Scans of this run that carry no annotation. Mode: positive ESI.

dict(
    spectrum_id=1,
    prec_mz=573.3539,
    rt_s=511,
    mz=[146.0611, 148.0760, 202.0865, 281.1768, 315.1747, 316.1789, 327.1729, 328.1703, 450.1826, 573.3580],
    intensity=[14, 12, 75, 12, 100, 18, 43, 12, 14, 29]
)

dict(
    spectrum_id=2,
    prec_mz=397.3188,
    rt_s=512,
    mz=[135.1193, 145.1043, 147.1221, 159.1178, 161.1324, 213.1653, 227.1843, 272.1329, 329.2493, 397.3214],
    intensity=[25, 35, 30, 58, 43, 30, 23, 39, 23, 100]
)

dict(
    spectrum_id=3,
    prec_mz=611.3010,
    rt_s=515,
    mz=[133.0818, 135.0820, 144.0786, 177.1180, 180.1049, 194.1224, 301.1617, 358.2935, 552.2863, 611.2958],
    intensity=[8, 8, 9, 17, 15, 10, 8, 9, 12, 100]
)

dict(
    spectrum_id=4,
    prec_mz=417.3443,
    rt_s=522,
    mz=[107.0883, 119.0882, 145.1030, 161.1364, 168.1044, 201.1676, 228.1162, 239.1237, 255.2138, 415.2916],
    intensity=[49, 100, 60, 47, 85, 50, 48, 66, 84, 61]
)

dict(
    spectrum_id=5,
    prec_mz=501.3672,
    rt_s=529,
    mz=[119.0990, 166.0900, 187.1509, 203.1470, 214.0853, 241.1601, 275.1794, 337.2762, 499.3429, 499.3490],
    intensity=[51, 55, 60, 64, 52, 48, 50, 53, 100, 64]
)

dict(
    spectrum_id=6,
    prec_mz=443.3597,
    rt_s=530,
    mz=[119.0913, 133.1017, 135.1165, 145.1061, 165.0953, 185.1334, 215.1757, 221.1588, 229.2025, 443.3604],
    intensity=[18, 20, 17, 17, 100, 17, 16, 15, 16, 46]
)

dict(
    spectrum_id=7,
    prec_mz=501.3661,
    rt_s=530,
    mz=[133.1013, 147.0781, 213.0118, 253.1692, 337.2781, 415.3232, 481.3176, 499.3429, 499.3790, 501.3665],
    intensity=[17, 16, 15, 16, 19, 17, 16, 27, 32, 100]
)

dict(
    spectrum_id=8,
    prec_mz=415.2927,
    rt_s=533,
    mz=[93.0744, 95.0891, 119.0874, 135.1193, 145.0622, 161.1376, 341.2938, 357.2832, 397.3195, 415.2943],
    intensity=[17, 23, 31, 23, 30, 21, 18, 28, 19, 100]
)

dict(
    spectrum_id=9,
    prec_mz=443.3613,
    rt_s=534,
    mz=[109.1011, 137.0995, 151.0769, 161.1364, 165.0937, 166.1010, 168.0983, 173.1352, 380.7025, 381.2038],
    intensity=[9, 9, 14, 13, 100, 15, 9, 9, 12, 12]
)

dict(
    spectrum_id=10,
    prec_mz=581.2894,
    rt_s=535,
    mz=[285.1829, 357.2900, 463.2266, 479.2542, 522.2723, 537.2609, 537.3460, 538.2641, 563.2811, 581.2902],
    intensity=[2, 3, 2, 2, 3, 9, 3, 4, 2, 100]
)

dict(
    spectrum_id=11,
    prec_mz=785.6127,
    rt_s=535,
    mz=[189.1665, 195.1389, 215.1868, 243.2170, 339.2730, 355.2803, 357.2870, 358.2911, 359.2931, 375.3074],
    intensity=[5, 5, 7, 5, 13, 5, 100, 34, 7, 6]
)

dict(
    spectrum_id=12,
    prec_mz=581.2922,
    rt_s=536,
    mz=[133.0866, 147.1150, 265.1197, 357.2882, 478.2443, 522.2805, 537.2607, 538.2729, 539.2656, 581.2917],
    intensity=[3, 3, 3, 4, 3, 3, 6, 5, 3, 100]
)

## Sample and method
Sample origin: Homo sapiens
MS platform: maXis
Study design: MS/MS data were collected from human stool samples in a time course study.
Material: stool
Method: maXis instrument, MS/MS
Data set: Human Stool Study from Human Stool
